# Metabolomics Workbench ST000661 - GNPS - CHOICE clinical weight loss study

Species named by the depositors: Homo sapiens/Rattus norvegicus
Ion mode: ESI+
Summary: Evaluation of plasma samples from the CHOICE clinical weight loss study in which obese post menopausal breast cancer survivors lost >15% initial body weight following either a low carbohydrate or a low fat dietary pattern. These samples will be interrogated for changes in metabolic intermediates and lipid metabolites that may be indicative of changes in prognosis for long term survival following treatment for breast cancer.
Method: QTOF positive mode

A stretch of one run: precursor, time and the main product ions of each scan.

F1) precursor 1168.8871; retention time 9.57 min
ms2:
  313.2721: 1
  568.3729: 1
  570.3890: 1
  583.5132: 1
  584.5105: 1
  599.5029: 23
  601.5182: 4
  602.5200: 3
  603.5341: 2
  604.5344: 3
  617.5162: 3
  618.5172: 8
  619.5294: 2
  620.5333: 3
  738.5573: 1
  739.5386: 1
  739.5673: 1
  740.5225: 19
  1150.8583: 1
  1150.9060: 2
  1168.8889: 100

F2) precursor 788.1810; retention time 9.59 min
ms2:
  184.0730: 29
  262.2504: 5
  264.2680: 45
  265.2733: 29
  266.2840: 5
  282.2709: 5
  467.4041: 9
  491.4075: 13
  491.4290: 7
  503.5104: 7
  504.5127: 18
  505.5137: 18
  599.4917: 10
  769.6295: 100
  771.6918: 6

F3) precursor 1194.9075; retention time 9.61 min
ms2:
  339.2906: 1
  568.3733: 2
  570.3972: 1
  577.5168: 2
  625.5196: 28
  627.5354: 3
  765.5348: 1
  766.5381: 23
  894.7202: 1
  1176.8777: 1
  1194.9019: 100

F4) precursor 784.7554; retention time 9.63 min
ms2:
  184.0736: 2
  262.2545: 6
  264.2697: 25
  280.2643: 2
  500.4818: 4
  502.4985: 18
  528.5144: 2
  784.7549: 100

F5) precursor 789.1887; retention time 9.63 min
ms2:
  149.1338: 7
  184.0715: 29
  184.0829: 20
  250.2574: 62
  262.2490: 9
  264.2686: 75
  268.2615: 83
  282.2788: 5
  296.2965: 14
  489.4091: 12
  491.4103: 100
  493.4301: 23
  502.4906: 15
  502.5096: 17
  506.4926: 70
  524.5082: 25
  543.4434: 6
  548.4811: 19
  550.5184: 10
  573.4857: 7
  599.4636: 17
  599.4896: 8
  599.5090: 38
  599.5403: 10
  601.5134: 27
  601.5410: 7
  603.5461: 32
  771.6716: 15

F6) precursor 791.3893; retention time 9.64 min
ms2:
  263.2360: 7
  489.3914: 6
  490.3940: 4
  491.4101: 86
  492.4137: 59
  493.4254: 100
  494.4297: 73
  495.4409: 11
  496.4452: 7
  517.4238: 30
  518.4291: 24
  519.4422: 12
  520.4459: 12
  545.4557: 9
  546.4603: 8
  547.4771: 6
  548.4741: 5
  573.4857: 20
  574.4904: 18
  575.5018: 26
  576.5070: 23
  601.5186: 81
  602.5229: 89
  603.5326: 9
  604.5375: 11
  756.6512: 4
  773.6632: 10
  774.6667: 20

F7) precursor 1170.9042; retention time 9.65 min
ms2:
  491.3747: 1
  568.3788: 3
  570.3906: 2
  575.5013: 4
  575.5220: 2
  577.5203: 4
  591.4979: 5
  593.5106: 1
  599.5015: 3
  601.5166: 36
  603.5392: 5
  617.5168: 7
  742.5397: 20
  855.7497: 2
  1152.8843: 2
  1170.9025: 100

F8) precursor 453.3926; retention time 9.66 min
ms2:
  57.0759: 2
  69.0729: 1
  71.0898: 2
  95.0860: 4
  95.0977: 1
  99.1203: 1
  123.1187: 3
  195.0381: 5
  217.0189: 14
  259.0656: 21
  453.3952: 100

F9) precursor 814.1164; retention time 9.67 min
ms2:
  123.1159: 4
  184.0741: 25
  189.1656: 5
  263.2398: 10
  263.2567: 8
  264.2678: 5
  265.2688: 9
  266.2894: 5
  479.4095: 25
  481.4257: 100
  491.4118: 22
  493.4298: 4
  505.4241: 54
  507.4265: 4
  519.4411: 73
  521.4536: 5
  522.5175: 5
  531.5204: 4
  533.4572: 14
  547.4703: 22
  547.4982: 5
  561.4884: 62
  575.5035: 53
  577.5170: 6
  589.5168: 36
  599.5062: 6
  603.5275: 4
  799.6783: 14

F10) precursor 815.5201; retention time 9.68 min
ms2:
  184.0745: 58
  467.4107: 35
  468.4151: 41
  493.4138: 13
  494.4237: 8
  496.4412: 8
  517.4256: 21
  518.4284: 15
  519.4406: 100
  520.4419: 13
  521.4502: 8
  541.4222: 12
  542.4281: 10
  547.4761: 8
  575.5081: 18
  576.5082: 25
  577.5140: 16
  599.5032: 75
  600.5078: 10
  601.5156: 8
  602.5255: 7
  626.5330: 14
  630.5554: 8
  654.5593: 8
  781.6373: 11
  798.6628: 28
  799.6862: 26
  815.5148: 8

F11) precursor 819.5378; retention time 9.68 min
ms2:
  263.2349: 3
  264.2409: 3
  518.4288: 5
  519.4404: 30
  520.4447: 74
  521.4487: 100
  522.4518: 55
  523.4642: 4
  573.4786: 4
  599.5035: 6
  600.5067: 33
  601.5109: 64
  602.5144: 55
  603.5262: 8
  604.5277: 5
  784.6876: 3
  801.6882: 14
  802.6906: 44

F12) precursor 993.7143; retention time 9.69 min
ms2:
  116.9700: 7
  195.0369: 100
  599.4999: 4
  993.7034: 58

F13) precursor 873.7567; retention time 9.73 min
ms2:
  277.2175: 14
  571.4731: 1
  573.4822: 2
  574.4937: 2
  575.5029: 7
  576.5084: 12
  577.5170: 13
  579.5349: 22
  589.4832: 35
  591.5001: 11
  593.4504: 2
  599.5055: 3
  600.5062: 5
  602.5192: 2
  617.5149: 46
  688.6354: 2
  856.7538: 5
  871.6836: 2
  873.7507: 100

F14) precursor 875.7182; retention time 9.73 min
ms2:
  277.2188: 2
  337.2750: 2
  549.4895: 2
  575.5031: 6
  576.5067: 10
  577.5189: 11
  578.5215: 9
  578.5435: 2
  579.5319: 3
  580.5375: 2
  581.5401: 2
  589.4882: 2
  590.4887: 4
  591.4974: 4
  593.5109: 6
  601.5204: 8
  602.5223: 16
  617.5158: 2
  618.5170: 4
  619.5284: 15
  621.4904: 1
  690.6493: 10
  840.7537: 2
  857.7025: 2
  858.6405: 2
  858.7758: 3
  873.6957: 3
  875.7126: 100

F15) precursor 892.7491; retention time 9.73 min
ms2:
  337.2743: 3
  545.4579: 8
  571.4730: 23
  573.4871: 5
  577.5195: 29
  578.5215: 2
  579.5300: 4
  591.4978: 6
  593.5141: 29
  595.4727: 12
  597.4877: 9
  599.5021: 3
  619.5308: 55
  621.4893: 2
  623.5034: 7
  649.5189: 2
  875.7166: 16
  892.7482: 100

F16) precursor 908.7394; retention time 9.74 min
ms2:
  563.5009: 7
  571.4691: 21
  573.4865: 9
  577.5164: 55
  578.5200: 7
  579.5324: 15
  589.5184: 15
  591.5353: 33
  593.5070: 20
  593.5244: 13
  595.4781: 8
  597.4894: 8
  599.5008: 12
  601.5186: 9
  603.5375: 15
  605.5491: 16
  607.4982: 16
  609.5115: 19
  611.4653: 23
  617.5495: 11
  619.5309: 38
  635.5275: 18
  845.7065: 7
  848.6297: 8
  848.6953: 11
  873.7930: 12
  891.7068: 100
  891.7960: 17

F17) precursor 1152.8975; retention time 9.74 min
ms2:
  361.2753: 12
  364.2616: 8
  429.3734: 1
  484.2808: 2
  570.3914: 3
  583.5101: 6
  724.5286: 37
  1152.8933: 100

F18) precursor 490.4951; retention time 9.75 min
ms2:
  95.0878: 3
  96.0896: 3
  195.0353: 5
  251.2795: 4
  252.2693: 97
  430.3735: 10
  490.4980: 100

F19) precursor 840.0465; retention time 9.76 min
ms2:
  503.4794: 13
  504.5272: 11
  505.4280: 61
  507.4425: 100
  509.4688: 11
  519.4451: 15
  522.5270: 26
  523.4771: 12
  531.4435: 11
  533.4639: 10
  540.5579: 10
  545.4622: 10
  552.5056: 30
  559.4771: 21
  561.4894: 22
  566.4882: 16
  566.5151: 10
  573.4869: 17
  575.5050: 22
  577.5086: 10
  578.5182: 34
  579.5249: 36
  580.5287: 81
  587.5120: 19
  589.5181: 11
  599.5045: 19
  601.5209: 81
  786.7802: 24

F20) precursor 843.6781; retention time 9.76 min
ms2:
  243.2118: 4
  261.2227: 8
  263.2373: 5
  285.2442: 5
  337.2752: 9
  338.2779: 5
  519.4424: 5
  520.4442: 8
  543.4407: 8
  544.4457: 16
  545.4581: 59
  546.4610: 100
  547.4728: 48
  548.4766: 81
  570.4625: 4
  572.4763: 8
  573.4879: 4
  574.4923: 8
  597.4889: 30
  598.4925: 72
  599.5043: 22
  600.5074: 51
  601.5198: 16
  602.5238: 38
  626.5234: 9
  808.6913: 12
  826.7012: 77
  841.0467: 6

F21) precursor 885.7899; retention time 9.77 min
ms2:
  243.2117: 10
  249.1861: 9
  261.2223: 24
  275.2038: 8
  341.3076: 6
  573.4987: 11
  574.4916: 9
  575.5048: 16
  576.5110: 15
  585.4587: 15
  586.4509: 19
  587.4664: 15
  588.4712: 26
  591.5330: 8
  601.5167: 100
  602.5289: 23
  603.5424: 11
  605.4687: 12
  607.5720: 29
  611.4740: 8
  612.4639: 14
  615.5096: 9
  629.5425: 10
  850.7149: 9
  867.7231: 7
  867.7831: 45
  868.7102: 89
  882.9047: 7

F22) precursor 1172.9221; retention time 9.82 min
ms2:
  570.3884: 2
  603.5344: 46
  744.5526: 33
  1172.9192: 100

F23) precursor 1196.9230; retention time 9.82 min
ms2:
  341.3060: 2
  428.3670: 1
  429.3693: 1
  570.3885: 2
  603.5350: 2
  627.5339: 36
  767.5681: 1
  768.5533: 31
  1178.9131: 1
  1196.9203: 100

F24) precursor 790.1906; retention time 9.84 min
ms2:
  184.0765: 9
  264.2692: 60
  265.2637: 28
  265.2699: 86
  266.2740: 31
  282.2788: 23
  492.3893: 23
  492.4171: 67
  492.5161: 30
  495.4207: 23
  504.5069: 100
  505.4989: 23
  547.4728: 16
  600.4883: 8
  600.5142: 92
  772.7676: 29
  787.2416: 10

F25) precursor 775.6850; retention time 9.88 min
ms2:
  183.1781: 2
  184.0735: 1
  263.2369: 2
  311.2584: 2
  313.2769: 3
  339.2969: 3
  426.4013: 7
  481.4205: 4
  491.4077: 10
  493.4099: 9
  493.4265: 7
  495.4412: 42
  509.4904: 3
  519.4379: 23
  521.4626: 2
  537.4929: 9
  547.4651: 6
  565.5131: 2
  575.5036: 14
  575.5342: 2
  577.5164: 2
  603.5367: 17
  614.5590: 4
  757.6744: 11
  775.6808: 100

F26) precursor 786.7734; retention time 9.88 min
ms2:
  184.0740: 25
  264.2706: 28
  280.2658: 1
  489.3985: 3
  491.4062: 1
  502.4976: 16
  506.5307: 2
  530.5399: 3
  548.5396: 2
  597.4930: 2
  599.4910: 2
  784.0812: 5
  786.7718: 100

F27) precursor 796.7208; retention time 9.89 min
ms2:
  184.0746: 5
  493.4155: 6
  494.4232: 7
  495.4265: 8
  496.4440: 5
  497.4483: 16
  498.4474: 15
  499.4562: 9
  520.4459: 4
  521.4494: 9
  522.4517: 16
  523.4596: 12
  549.4739: 4
  550.4809: 5
  551.4902: 6
  576.5033: 3
  577.5131: 10
  578.5192: 14
  578.5446: 3
  579.5162: 17
  579.5465: 3
  580.5259: 5
  581.5394: 4
  605.5402: 4
  606.5455: 7
  607.5474: 9
  655.5654: 83
  796.7181: 100

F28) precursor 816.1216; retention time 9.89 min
ms2:
  184.0742: 100
  262.2526: 10
  263.2579: 19
  264.2575: 10
  264.2747: 22
  265.2726: 10
  428.0246: 4
  479.4836: 32
  518.4278: 9
  519.4385: 47
  531.5334: 9
  533.5159: 9
  545.4565: 14
  559.5595: 9
  575.4978: 14
  604.0402: 5
  642.1056: 5
  797.6175: 17
  797.6602: 22
  797.6852: 17
  798.0618: 11
  798.6676: 22

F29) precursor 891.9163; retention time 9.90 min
ms2:
  165.0918: 10
  403.3585: 23
  404.3628: 15
  428.3617: 15
  444.4098: 9
  445.3890: 18
  446.3718: 17
  462.3945: 10
  575.5071: 32
  576.5113: 29
  577.5146: 68
  578.5228: 97
  579.5328: 49
  580.5286: 47
  591.4973: 39
  592.5048: 58
  600.5325: 11
  603.5372: 28
  604.5366: 36
  617.5148: 42
  618.5179: 100
  856.7518: 19
  873.6763: 13
  873.7363: 18
  873.7693: 17
  873.8474: 17
  874.7513: 91
  877.7418: 12

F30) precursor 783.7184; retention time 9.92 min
ms2:
  184.0742: 9
  264.2704: 3
  265.2697: 3
  481.4323: 3
  482.4315: 7
  483.4353: 10
  484.4380: 6
  495.4297: 4
  508.4470: 6
  509.4518: 8
  510.4492: 6
  522.4575: 5
  523.4659: 9
  524.4668: 4
  537.4824: 3
  538.4838: 5
  551.5002: 3
  565.5081: 7
  566.5153: 6
  578.5306: 4
  579.5303: 5
  580.5366: 5
  592.5381: 4
  593.5458: 4
  594.5397: 3
  603.5890: 6
  621.6017: 5
  783.7101: 100

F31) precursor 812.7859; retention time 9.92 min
ms2:
  184.0739: 6
  185.0745: 1
  262.2538: 18
  264.2701: 8
  313.2818: 1
  341.3101: 2
  528.5197: 6
  530.5285: 8
  548.5373: 1
  556.5451: 6
  556.5706: 2
  558.5602: 2
  584.5867: 4
  612.6061: 10
  627.5273: 12
  778.5763: 2
  794.5848: 2
  801.6971: 1
  801.7342: 1
  810.1478: 1
  812.7882: 100

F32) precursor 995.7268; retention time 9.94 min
ms2:
  195.0379: 24
  547.4758: 11
  569.4575: 11
  599.4997: 10
  621.4882: 9
  647.5059: 4
  648.5036: 6
  649.5279: 7
  650.5276: 6
  849.6926: 100
  978.7648: 4

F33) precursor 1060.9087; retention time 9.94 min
ms2:
  195.0322: 1
  195.0490: 1
  239.2363: 1
  264.2682: 7
  264.2878: 1
  370.3675: 1
  575.4996: 1
  601.5121: 3
  602.5900: 5
  616.5879: 3
  616.6066: 6
  618.6047: 1
  618.6279: 2
  628.6106: 1
  630.6150: 11
  630.6401: 1
  632.6157: 2
  632.6414: 1
  634.6284: 1
  648.6230: 2
  648.6484: 1
  804.6259: 4
  804.6666: 1
  1048.9142: 8
  1060.9039: 100

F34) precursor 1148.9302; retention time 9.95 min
ms2:
  570.3845: 2
  579.5355: 49
  720.5523: 19
  1148.9188: 100

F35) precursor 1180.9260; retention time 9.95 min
ms2:
  361.2751: 12
  392.2938: 9
  484.2829: 2
  570.3921: 3
  611.5409: 8
  752.5610: 42
  1180.9257: 100

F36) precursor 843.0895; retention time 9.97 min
ms2:
  248.2428: 7
  266.2521: 13
  352.3486: 9
  495.4424: 63
  521.4469: 13
  521.4622: 8
  523.4753: 12
  543.4321: 12
  545.4578: 100
  547.4719: 37
  561.4427: 15
  562.4760: 11
  562.5537: 18
  569.4560: 24
  569.5082: 10
  571.4810: 8
  575.5178: 12
  577.5134: 15
  597.4933: 30
  599.5030: 68
  600.5087: 23
  601.5178: 17
  601.5371: 8
  603.5311: 25
  625.5027: 21
  825.7060: 67
  827.7249: 27
  840.0638: 11

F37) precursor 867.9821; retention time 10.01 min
ms2:
  262.2528: 11
  313.2617: 25
  359.3279: 20
  523.4514: 24
  531.5315: 24
  550.4900: 16
  573.5127: 33
  575.5126: 92
  594.5143: 17
  594.5368: 25
  597.4862: 17
  599.4947: 60
  611.4626: 17
  613.4681: 9
  849.6953: 20
  853.7272: 100
  853.7563: 61

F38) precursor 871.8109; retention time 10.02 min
ms2:
  261.2220: 5
  263.2377: 4
  313.2736: 3
  337.2740: 4
  571.4715: 8
  572.4763: 15
  573.4880: 55
  574.4922: 100
  575.5040: 35
  576.5074: 65
  597.4894: 27
  598.4922: 57
  599.5034: 18
  600.5075: 43
  601.5187: 7
  602.5216: 15
  626.5228: 3
  836.7233: 9
  854.7322: 68
  868.9935: 4

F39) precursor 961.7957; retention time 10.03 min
ms2:
  59.0637: 22
  275.1966: 4
  277.2174: 4
  576.5096: 25
  599.5036: 73
  600.4967: 6
  631.4994: 12
  662.6068: 6
  673.5704: 13
  768.5991: 7
  876.7104: 27
  901.7272: 40
  901.7494: 18
  903.7166: 4
  925.7219: 21
  925.7509: 15
  943.7370: 17
  961.8094: 100

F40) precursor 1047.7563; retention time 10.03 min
ms2:
  195.0154: 4
  195.0355: 100

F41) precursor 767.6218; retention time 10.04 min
ms2:
  165.0902: 1
  177.1103: 1
  339.2846: 1
  361.2816: 1
  362.2864: 1
  413.3439: 3
  413.3761: 1
  429.3758: 5
  431.3546: 2
  467.4051: 2
  467.4301: 2
  468.4106: 1
  485.8315: 1
  487.3777: 12
  493.4341: 2
  494.4386: 1
  495.4367: 1
  505.3902: 1
  522.4515: 1
  523.4763: 3
  550.4934: 1
  577.5279: 1
  578.5092: 1
  578.5273: 3
  626.5191: 7
  749.6119: 2
  765.2014: 3
  767.6157: 100

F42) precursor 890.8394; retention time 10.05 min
ms2:
  262.2544: 20
  337.2711: 6
  339.2857: 9
  445.3715: 9
  541.4612: 12
  543.4859: 15
  575.5043: 38
  577.5115: 10
  589.4930: 8
  591.4933: 8
  591.5150: 7
  597.4919: 16
  599.5075: 44
  601.5259: 9
  603.5314: 74
  605.5515: 9
  608.5991: 8
  610.5950: 17
  617.5119: 38
  631.5587: 8
  855.7390: 8
  855.7609: 10
  861.7612: 8
  872.7366: 10
  872.8464: 7
  873.7587: 24
  879.7433: 100
  879.7957: 8

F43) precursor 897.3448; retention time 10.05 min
ms2:
  263.2376: 6
  337.2750: 5
  597.4883: 20
  599.5032: 100
  600.5430: 5
  601.5174: 26
  861.7350: 5
  879.7440: 40

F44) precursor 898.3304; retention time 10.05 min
ms2:
  263.2372: 4
  597.4887: 6
  598.4915: 12
  599.5034: 60
  600.5070: 100
  601.5194: 8
  602.5217: 15
  862.7369: 4
  880.7473: 41

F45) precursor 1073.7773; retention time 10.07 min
ms2:
  116.9695: 7
  195.0363: 100
  917.7126: 5
  1073.7710: 68

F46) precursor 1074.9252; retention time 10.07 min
ms2:
  116.9688: 2
  195.0375: 21
  196.0445: 1
  264.2703: 2
  264.2766: 1
  384.3841: 1
  630.6224: 2
  630.6357: 1
  632.6448: 1
  648.6206: 1
  894.8630: 3
  912.8668: 2
  1074.9185: 100

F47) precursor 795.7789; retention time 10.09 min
ms2:
  493.4254: 19
  494.4287: 27
  495.4414: 50
  496.4441: 85
  521.4573: 54
  522.4601: 100
  523.4738: 12
  524.4761: 20
  549.4872: 18
  550.4907: 45
  551.5013: 6
  552.5071: 14
  577.5197: 31
  578.5230: 83
  605.5490: 10
  606.5543: 36
  778.7050: 4

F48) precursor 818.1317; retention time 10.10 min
ms2:
  57.0782: 8
  184.0742: 20
  257.2069: 10
  264.2696: 17
  265.2721: 54
  266.2793: 7
  319.2682: 4
  355.0714: 8
  479.4801: 28
  496.4332: 19
  519.4498: 48
  520.4464: 100
  521.4680: 29
  547.4642: 15
  560.5670: 20
  599.4979: 10
  599.5112: 38
  600.5123: 62
  800.6756: 30

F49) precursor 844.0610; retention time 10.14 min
ms2:
  184.0771: 11
  262.2514: 22
  263.2555: 28
  264.2667: 11
  265.2658: 11
  505.4804: 34
  507.5010: 13
  522.4821: 13
  531.5297: 13
  545.4568: 32
  546.4620: 52
  547.4681: 31
  549.4828: 33
  561.4493: 25
  563.4080: 20
  575.4969: 30
  577.4088: 13
  577.4415: 17
  585.5797: 20
  586.5753: 27
  587.5955: 20
  598.4964: 22
  599.5025: 26
  600.5101: 15
  614.6172: 40
  615.6331: 21
  825.6964: 67
  826.7018: 100

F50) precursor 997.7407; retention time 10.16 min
ms2:
  145.1044: 8
  195.0362: 100
  337.2733: 16
  339.2892: 20
  649.5181: 31
  650.5148: 75
  650.5377: 54
  652.5258: 11
  652.5582: 28
  653.5405: 17
  654.5506: 6
  951.7417: 27
  951.7874: 7
  979.7217: 14
  980.7662: 7
  997.7404: 28

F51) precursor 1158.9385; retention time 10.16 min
ms2:
  165.0953: 2
  339.2890: 9
  392.2953: 10
  462.3016: 2
  570.4068: 1
  589.5557: 3
  730.5765: 33
  742.5631: 1
  1141.9722: 3
  1158.9441: 100
